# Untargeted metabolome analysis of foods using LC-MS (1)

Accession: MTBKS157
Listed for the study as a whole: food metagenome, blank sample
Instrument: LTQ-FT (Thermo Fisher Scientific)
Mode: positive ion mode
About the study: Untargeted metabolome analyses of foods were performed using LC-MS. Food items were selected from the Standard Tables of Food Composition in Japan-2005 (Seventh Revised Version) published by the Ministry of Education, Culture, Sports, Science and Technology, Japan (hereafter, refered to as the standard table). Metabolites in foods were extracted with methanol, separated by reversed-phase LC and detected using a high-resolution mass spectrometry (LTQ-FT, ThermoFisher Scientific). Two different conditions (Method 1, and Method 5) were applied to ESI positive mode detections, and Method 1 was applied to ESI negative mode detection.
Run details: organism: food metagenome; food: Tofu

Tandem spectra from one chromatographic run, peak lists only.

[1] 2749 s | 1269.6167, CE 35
abundant, above 30% of base peak at m/z 1219.592 958.100 624.810 537.045 446.033.
less abundant, 5-30% at m/z 1194.977 389.385.

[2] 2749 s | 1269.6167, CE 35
abundant, above 30% of base peak at m/z 1203.530 1124.116 1106.951 1068.875 892.785 872.027 700.460 656.632 463.756.
less abundant, 5-30% at m/z 798.870.

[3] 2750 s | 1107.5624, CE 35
abundant, above 30% of base peak at m/z 1093.175 1036.985 1035.276 1022.018 1020.709 867.295 833.970 542.242 376.108.
less abundant, 5-30% at m/z 948.269.

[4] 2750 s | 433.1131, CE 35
abundant, above 30% of base peak at m/z 271.115.

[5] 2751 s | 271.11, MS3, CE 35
abundant, above 30% of base peak at m/z 253.097 243.131 215.046 153.009.
less abundant, 5-30% at m/z 225.132 187.145 158.994 149.007 144.948.
low abundance, below 5% at m/z 164.980.

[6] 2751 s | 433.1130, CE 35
abundant, above 30% of base peak at m/z 271.051.

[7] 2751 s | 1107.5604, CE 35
abundant, above 30% of base peak at m/z 963.417 908.390 764.099 605.135 309.959.
less abundant, 5-30% at m/z 1089.829 855.463 710.291 597.336.

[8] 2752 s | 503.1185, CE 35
abundant, above 30% of base peak at m/z 255.087.
less abundant, 5-30% at m/z 323.165.
low abundance, below 5% at m/z 325.277 311.170.

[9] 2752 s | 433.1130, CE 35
abundant, above 30% of base peak at m/z 271.104.
less abundant, 5-30% at m/z 272.112.

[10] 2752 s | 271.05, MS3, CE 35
abundant, above 30% of base peak at m/z 253.144 243.121 215.051 152.990.
less abundant, 5-30% at m/z 225.153 186.942 158.979 149.021 145.010.
low abundance, below 5% at m/z 229.087.

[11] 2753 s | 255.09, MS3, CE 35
abundant, above 30% of base peak at m/z 237.091 227.140 199.043 137.006.
less abundant, 5-30% at m/z 181.139 144.923.
low abundance, below 5% at m/z 182.908 164.963 152.857 118.948.

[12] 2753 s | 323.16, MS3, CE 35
abundant, above 30% of base peak at m/z 291.190 160.968.
less abundant, 5-30% at m/z 295.001 292.298 259.247 199.239.
low abundance, below 5% at m/z 308.033 230.930 198.600 137.051.

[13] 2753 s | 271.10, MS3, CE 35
abundant, above 30% of base peak at m/z 253.075 243.038 215.061 152.976.
less abundant, 5-30% at m/z 244.121 216.145 187.065 158.963 149.011 145.071.

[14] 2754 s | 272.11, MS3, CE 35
abundant, above 30% of base peak at m/z 254.096 244.167 216.088 154.014 152.915.
less abundant, 5-30% at m/z 243.364 226.145 215.132 149.978 146.035.

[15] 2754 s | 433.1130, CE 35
abundant, above 30% of base peak at m/z 271.097.

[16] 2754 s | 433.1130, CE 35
abundant, above 30% of base peak at m/z 272.077 271.145.

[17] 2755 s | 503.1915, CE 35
abundant, above 30% of base peak at m/z 255.075.
less abundant, 5-30% at m/z 325.247 323.143.
low abundance, below 5% at m/z 341.060 311.180 175.144.

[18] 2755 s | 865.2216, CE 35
abundant, above 30% of base peak at m/z 847.642 837.752 825.084 778.813 753.354 721.437 700.199 648.730 610.421 311.278.

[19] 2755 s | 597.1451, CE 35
abundant, above 30% of base peak at m/z 579.324 578.247 572.654 553.196 507.260 457.255 456.297 207.078.
less abundant, 5-30% at m/z 585.307 565.604.

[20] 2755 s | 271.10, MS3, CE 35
abundant, above 30% of base peak at m/z 253.096 243.058 215.151 153.015.
less abundant, 5-30% at m/z 225.105 197.043 187.063 158.969 149.043 144.940.

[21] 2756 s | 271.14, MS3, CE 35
abundant, above 30% of base peak at m/z 253.142 243.083 215.044 153.001.
less abundant, 5-30% at m/z 254.130 244.105 216.121 158.985 148.964 144.955.

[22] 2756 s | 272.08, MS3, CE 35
abundant, above 30% of base peak at m/z 254.100 244.052 216.100 153.979 152.987.
less abundant, 5-30% at m/z 226.064 215.095 160.059 149.970 148.978.

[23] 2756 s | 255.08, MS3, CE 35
abundant, above 30% of base peak at m/z 227.100 199.039 136.848.
less abundant, 5-30% at m/z 237.029 184.955 181.138 144.988 132.881.
low abundance, below 5% at m/z 193.331 157.023.

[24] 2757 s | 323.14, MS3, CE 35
abundant, above 30% of base peak at m/z 291.135 161.030.
less abundant, 5-30% at m/z 308.309 295.339 259.216 198.995.
low abundance, below 5% at m/z 292.236 146.018 136.997.

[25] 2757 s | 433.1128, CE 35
abundant, above 30% of base peak at m/z 271.146.
less abundant, 5-30% at m/z 272.078.

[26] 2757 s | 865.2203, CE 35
abundant, above 30% of base peak at m/z 850.990 847.656 823.587 816.529 815.627 744.073 734.699 724.423.
less abundant, 5-30% at m/z 788.242 373.054.

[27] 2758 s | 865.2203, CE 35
abundant, above 30% of base peak at m/z 846.847 839.406 703.583 670.653 557.903 553.157.
less abundant, 5-30% at m/z 748.377 744.747 707.601 411.146.

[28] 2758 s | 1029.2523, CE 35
abundant, above 30% of base peak at m/z 1007.685 1004.191 1002.618 915.792 597.191.
less abundant, 5-30% at m/z 1010.822 941.507 864.948 849.175 645.174.

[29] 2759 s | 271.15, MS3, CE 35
abundant, above 30% of base peak at m/z 254.108 253.081 244.143 243.132 216.187 215.100 154.012 152.929.
less abundant, 5-30% at m/z 148.960 144.908.

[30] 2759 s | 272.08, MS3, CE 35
abundant, above 30% of base peak at m/z 254.160 244.070 216.123 153.978 153.003.
less abundant, 5-30% at m/z 243.390 214.926 160.048 150.062 145.101.

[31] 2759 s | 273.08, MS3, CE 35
abundant, above 30% of base peak at m/z 255.101 245.048 217.049 154.981 153.978.
less abundant, 5-30% at m/z 244.089 243.128 227.023 215.188 189.036.

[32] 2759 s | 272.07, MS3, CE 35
abundant, above 30% of base peak at m/z 255.117 245.140 244.080 217.093 216.079 153.991 152.906.
less abundant, 5-30% at m/z 254.024 243.358 215.107.

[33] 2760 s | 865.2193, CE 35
abundant, above 30% of base peak at m/z 851.755 832.725 765.130 741.242 733.081 695.557 494.145 267.826.
less abundant, 5-30% at m/z 810.244 570.373.

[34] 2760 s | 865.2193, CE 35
abundant, above 30% of base peak at m/z 853.445 839.570 824.591 819.651 723.794 623.486 501.327.
less abundant, 5-30% at m/z 776.138 526.264 358.835.

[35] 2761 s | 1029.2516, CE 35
abundant, above 30% of base peak at m/z 1017.661 1011.325 997.073 988.862 977.024 963.291 897.043 772.003 767.132.
less abundant, 5-30% at m/z 733.477.

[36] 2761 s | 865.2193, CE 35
abundant, above 30% of base peak at m/z 856.714 850.442 837.939 788.262 764.567 747.459 745.559 738.378 724.118 435.281.

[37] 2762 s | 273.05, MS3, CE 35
abundant, above 30% of base peak at m/z 255.036 245.195 217.225 216.620 154.936 154.235 152.961.
less abundant, 5-30% at m/z 227.103 215.174 150.883.

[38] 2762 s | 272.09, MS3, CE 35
abundant, above 30% of base peak at m/z 255.137 254.060 245.080 244.181 216.103 215.235 154.999 154.030 153.057.
less abundant, 5-30% at m/z 217.121.

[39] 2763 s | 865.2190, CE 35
abundant, above 30% of base peak at m/z 854.390 847.355 837.306 833.328 818.651 763.182 740.365 723.395 642.092 486.396.

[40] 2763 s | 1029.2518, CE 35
abundant, above 30% of base peak at m/z 1012.965 831.227.
less abundant, 5-30% at m/z 997.559 978.780 939.409 935.909 848.198 763.361 412.264.
low abundance, below 5% at m/z 882.446.

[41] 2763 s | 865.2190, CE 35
abundant, above 30% of base peak at m/z 855.010 834.984 831.031 757.227 755.177 717.153 677.611 646.707.
less abundant, 5-30% at m/z 690.590 577.409.

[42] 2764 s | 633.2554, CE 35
abundant, above 30% of base peak at m/z 615.305.

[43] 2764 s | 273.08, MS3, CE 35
abundant, above 30% of base peak at m/z 255.136 245.092 217.185 215.115 154.912 153.902 153.123.
less abundant, 5-30% at m/z 216.267 150.995 150.083.

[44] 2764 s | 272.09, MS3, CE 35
abundant, above 30% of base peak at m/z 255.175 254.058 245.197 244.152 217.038 216.062 215.089 153.975 152.964.
less abundant, 5-30% at m/z 226.040.

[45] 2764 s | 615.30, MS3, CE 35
abundant, above 30% of base peak at m/z 597.322.
less abundant, 5-30% at m/z 474.230.

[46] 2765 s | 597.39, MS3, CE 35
abundant, above 30% of base peak at m/z 579.444 457.341 456.430.
less abundant, 5-30% at m/z 569.197 567.181 555.484 553.473 458.445 414.355 412.376.

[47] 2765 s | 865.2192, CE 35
abundant, above 30% of base peak at m/z 837.706 814.314 756.840 674.034.
less abundant, 5-30% at m/z 845.587 835.287 806.647 640.302 591.130 506.514.

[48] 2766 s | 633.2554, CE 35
abundant, above 30% of base peak at m/z 615.319.

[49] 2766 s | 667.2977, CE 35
abundant, above 30% of base peak at m/z 635.330.
less abundant, 5-30% at m/z 617.382 510.211 452.365.
low abundance, below 5% at m/z 631.197 591.294 496.110 478.261.

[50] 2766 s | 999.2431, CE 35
abundant, above 30% of base peak at m/z 978.643 952.145 927.732.
less abundant, 5-30% at m/z 976.488 953.551 942.533 929.200 851.542 849.713 845.844.

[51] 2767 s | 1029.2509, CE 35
abundant, above 30% of base peak at m/z 1014.731 680.249.
less abundant, 5-30% at m/z 863.140 846.411 834.805 283.799.

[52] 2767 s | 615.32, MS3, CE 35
abundant, above 30% of base peak at m/z 597.345.
less abundant, 5-30% at m/z 474.208.

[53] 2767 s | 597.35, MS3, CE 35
abundant, above 30% of base peak at m/z 579.302 458.316 457.161 456.312.
less abundant, 5-30% at m/z 569.314 552.364 443.987 440.360 439.686 385.498.

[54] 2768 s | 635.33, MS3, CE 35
abundant, above 30% of base peak at m/z 617.237 452.351.
less abundant, 5-30% at m/z 599.252 591.348 496.076 478.279 401.316 337.291.
low abundance, below 5% at m/z 494.208 476.358.

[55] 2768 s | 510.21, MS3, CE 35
abundant, above 30% of base peak at m/z 478.115 337.213.
less abundant, 5-30% at m/z 369.279.
low abundance, below 5% at m/z 460.431.

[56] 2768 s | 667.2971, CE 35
abundant, above 30% of base peak at m/z 635.313.
less abundant, 5-30% at m/z 617.257 510.203 452.285.
low abundance, below 5% at m/z 591.314 496.226 478.093.

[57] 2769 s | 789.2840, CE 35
abundant, above 30% of base peak at m/z 645.239 433.071.
less abundant, 5-30% at m/z 773.074 739.059 663.284 627.058 609.197 592.337 513.219 501.108.

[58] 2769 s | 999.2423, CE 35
abundant, above 30% of base peak at m/z 955.756 952.192 926.603.
less abundant, 5-30% at m/z 985.629 973.819 948.455 946.155 940.623 925.373 819.545.

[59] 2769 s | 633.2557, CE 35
abundant, above 30% of base peak at m/z 615.315.

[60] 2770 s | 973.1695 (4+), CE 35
abundant, above 30% of base peak at m/z 1206.960 957.834 927.449.
less abundant, 5-30% at m/z 1265.247 1185.352 953.734 952.946 950.747 949.064 926.679.

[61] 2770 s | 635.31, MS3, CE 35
abundant, above 30% of base peak at m/z 617.235 452.341.
less abundant, 5-30% at m/z 599.399 591.249 496.190 494.280 478.292 401.165.
low abundance, below 5% at m/z 476.307 337.263.

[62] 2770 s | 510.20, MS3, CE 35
abundant, above 30% of base peak at m/z 478.250 337.173.
less abundant, 5-30% at m/z 369.130.
low abundance, below 5% at m/z 370.261.

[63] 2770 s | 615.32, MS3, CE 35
abundant, above 30% of base peak at m/z 597.333.
less abundant, 5-30% at m/z 474.191.

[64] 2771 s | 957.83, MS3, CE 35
abundant, above 30% of base peak at m/z 946.274 911.199.
less abundant, 5-30% at m/z 941.941 939.436 938.415 934.420 933.579 926.091 922.295 893.112.

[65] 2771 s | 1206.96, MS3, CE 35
abundant, above 30% of base peak at m/z 1185.876 1185.165 1145.031.
less abundant, 5-30% at m/z 1192.005 1176.124 1170.863 1156.380 1135.708 1135.019 1123.806.

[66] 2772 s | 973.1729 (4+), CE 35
abundant, above 30% of base peak at m/z 1207.239 1206.431 957.755.
less abundant, 5-30% at m/z 1185.631 953.207 950.875 949.163 927.584 926.962 911.192.

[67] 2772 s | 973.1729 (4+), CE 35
abundant, above 30% of base peak at m/z 1206.652 957.802.
less abundant, 5-30% at m/z 1948.288 1207.553 1185.275 953.240 950.604 949.008 927.703 927.063.

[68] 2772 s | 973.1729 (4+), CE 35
abundant, above 30% of base peak at m/z 1206.914 957.625 927.154.
less abundant, 5-30% at m/z 1930.351 1264.906 1185.771 1185.052 953.144 950.422 922.531.

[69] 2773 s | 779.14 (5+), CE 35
abundant, above 30% of base peak at m/z 955.916 948.952.
less abundant, 5-30% at m/z 931.299 759.411.
low abundance, below 5% at m/z 945.073 944.320 941.828 898.406 766.341 760.716.

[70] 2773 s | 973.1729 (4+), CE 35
abundant, above 30% of base peak at m/z 1207.245 1206.474 958.101 957.442 953.439 927.522.
less abundant, 5-30% at m/z 1186.164 1185.367 950.804 948.839.

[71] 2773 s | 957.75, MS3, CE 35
abundant, above 30% of base peak at m/z 946.234 939.342 934.287 929.109 911.202 906.785.
less abundant, 5-30% at m/z 934.954 933.059 925.126 914.244.

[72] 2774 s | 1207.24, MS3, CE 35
abundant, above 30% of base peak at m/z 1185.565.
less abundant, 5-30% at m/z 1192.436 1191.742 1186.427 1179.927 1176.306 1170.819 1151.756 1144.951 1123.399.

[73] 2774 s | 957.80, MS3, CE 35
abundant, above 30% of base peak at m/z 911.256.
less abundant, 5-30% at m/z 947.274 941.534 939.088 934.794 933.238 928.165 904.700 890.543 867.755.

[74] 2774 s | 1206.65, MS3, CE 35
abundant, above 30% of base peak at m/z 1185.281.
less abundant, 5-30% at m/z 1192.052 1191.375 1176.222 1170.276 1144.743 1130.092 1123.452 1101.638 1001.380.

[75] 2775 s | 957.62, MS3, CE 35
abundant, above 30% of base peak at m/z 940.191 938.875 934.735 932.824 928.071 925.868 921.676 910.939 906.659 887.532.

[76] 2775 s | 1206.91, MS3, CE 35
abundant, above 30% of base peak at m/z 1185.311.
less abundant, 5-30% at m/z 1192.086 1191.452 1186.341 1179.673 1176.053 1170.754 1164.704 1144.643 1123.337.

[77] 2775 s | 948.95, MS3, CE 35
abundant, above 30% of base peak at m/z 932.924 902.496.
less abundant, 5-30% at m/z 937.664 931.215 928.729 928.062 926.329 925.587 904.641 886.464.

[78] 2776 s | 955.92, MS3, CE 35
abundant, above 30% of base peak at m/z 939.919 909.372.
less abundant, 5-30% at m/z 944.205 941.852 936.973 935.874 935.163 930.778 907.745 893.414.

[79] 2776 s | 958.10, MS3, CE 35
abundant, above 30% of base peak at m/z 946.652 939.926 933.046 911.256 906.665.
less abundant, 5-30% at m/z 928.545 915.054 903.996 889.278 886.324.

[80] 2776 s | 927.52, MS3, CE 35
abundant, above 30% of base peak at m/z 912.036 911.185 906.814 902.428.
less abundant, 5-30% at m/z 916.402 915.550 907.602 904.699 892.448 886.824.

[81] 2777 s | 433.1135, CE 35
abundant, above 30% of base peak at m/z 271.085.

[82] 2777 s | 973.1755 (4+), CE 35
abundant, above 30% of base peak at m/z 1207.295 1206.518 957.731 953.318.
less abundant, 5-30% at m/z 1975.759 1185.355 950.798 948.725 927.560 926.938.

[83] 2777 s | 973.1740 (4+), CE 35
abundant, above 30% of base peak at m/z 1206.587 957.832 927.183.
less abundant, 5-30% at m/z 1265.207 1207.449 1185.289 953.294 951.063 948.828 910.990.

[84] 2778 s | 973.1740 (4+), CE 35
abundant, above 30% of base peak at m/z 1206.734 957.672 953.237 927.177.
less abundant, 5-30% at m/z 1185.720 1185.095 950.699 949.218 944.582 911.009.

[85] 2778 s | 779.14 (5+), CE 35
abundant, above 30% of base peak at m/z 948.913.
less abundant, 5-30% at m/z 955.907 945.372 931.161 766.412.
low abundance, below 5% at m/z 944.436 941.782 937.105 760.856 759.330.

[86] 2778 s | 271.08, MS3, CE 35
abundant, above 30% of base peak at m/z 253.034 243.076 215.029 153.015.
less abundant, 5-30% at m/z 225.092 187.033 158.949 148.951 144.933.
low abundance, below 5% at m/z 197.117.

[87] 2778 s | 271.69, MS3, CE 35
abundant, above 30% of base peak at m/z 253.083 243.047 215.025 152.986.
less abundant, 5-30% at m/z 225.125 187.091 158.997 149.035 144.898.
low abundance, below 5% at m/z 227.255.

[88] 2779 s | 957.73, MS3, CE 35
abundant, above 30% of base peak at m/z 946.330 941.683 935.883 934.425 932.923 925.633 910.984.
less abundant, 5-30% at m/z 938.961 911.823 907.780.

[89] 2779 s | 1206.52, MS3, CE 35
abundant, above 30% of base peak at m/z 1185.240.
less abundant, 5-30% at m/z 1191.991 1186.302 1176.327 1175.687 1170.347 1144.480 1122.871.
low abundance, below 5% at m/z 1154.227 1108.586.

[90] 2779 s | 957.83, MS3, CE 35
abundant, above 30% of base peak at m/z 946.645 939.710 932.928 930.170 925.615 911.158.
less abundant, 5-30% at m/z 934.802 929.243 927.952 902.594.

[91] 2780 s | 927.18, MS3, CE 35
abundant, above 30% of base peak at m/z 911.064 906.716 904.596 902.722.
less abundant, 5-30% at m/z 916.334 911.844 908.756 903.922 896.339 886.507.

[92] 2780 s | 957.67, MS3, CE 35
abundant, above 30% of base peak at m/z 941.800 939.959 932.921 911.162 906.750.
less abundant, 5-30% at m/z 944.225 938.313 934.932 904.874 904.047.

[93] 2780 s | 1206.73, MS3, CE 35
abundant, above 30% of base peak at m/z 1185.340.
less abundant, 5-30% at m/z 1191.914 1179.721 1176.427 1175.736 1145.000 1144.144 1139.440 1122.668 1114.215.

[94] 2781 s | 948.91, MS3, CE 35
abundant, above 30% of base peak at m/z 932.904 928.731 902.394.
less abundant, 5-30% at m/z 937.457 928.099 926.427 925.726 912.012 897.729 886.353.

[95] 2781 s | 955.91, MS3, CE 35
abundant, above 30% of base peak at m/z 939.977 909.475.
less abundant, 5-30% at m/z 942.731 935.841 935.159 933.027 916.882 912.313 910.824 888.531.

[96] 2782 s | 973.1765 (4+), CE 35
abundant, above 30% of base peak at m/z 1207.121 957.853 927.165.
less abundant, 5-30% at m/z 1930.044 1264.991 1185.999 1185.166 1144.653 953.255 950.830.

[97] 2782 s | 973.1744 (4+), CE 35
abundant, above 30% of base peak at m/z 1206.589 957.667 927.138.
less abundant, 5-30% at m/z 1264.714 1207.372 1185.864 1185.233 953.110 950.714 948.801.

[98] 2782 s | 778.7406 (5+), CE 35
abundant, above 30% of base peak at m/z 948.891.
less abundant, 5-30% at m/z 955.989 945.457 931.084.
low abundance, below 5% at m/z 1994.896 955.294 944.412 936.961 766.454 760.783.

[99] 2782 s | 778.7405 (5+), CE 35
abundant, above 30% of base peak at m/z 949.070.
less abundant, 5-30% at m/z 955.995 948.468 945.436 931.515 930.772.
low abundance, below 5% at m/z 944.451 766.254 760.887 758.966.

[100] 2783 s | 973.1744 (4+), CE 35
abundant, above 30% of base peak at m/z 1207.522 1206.634 958.243 957.595 953.236 950.949 927.381.
less abundant, 5-30% at m/z 1978.294 1264.943 1185.668.
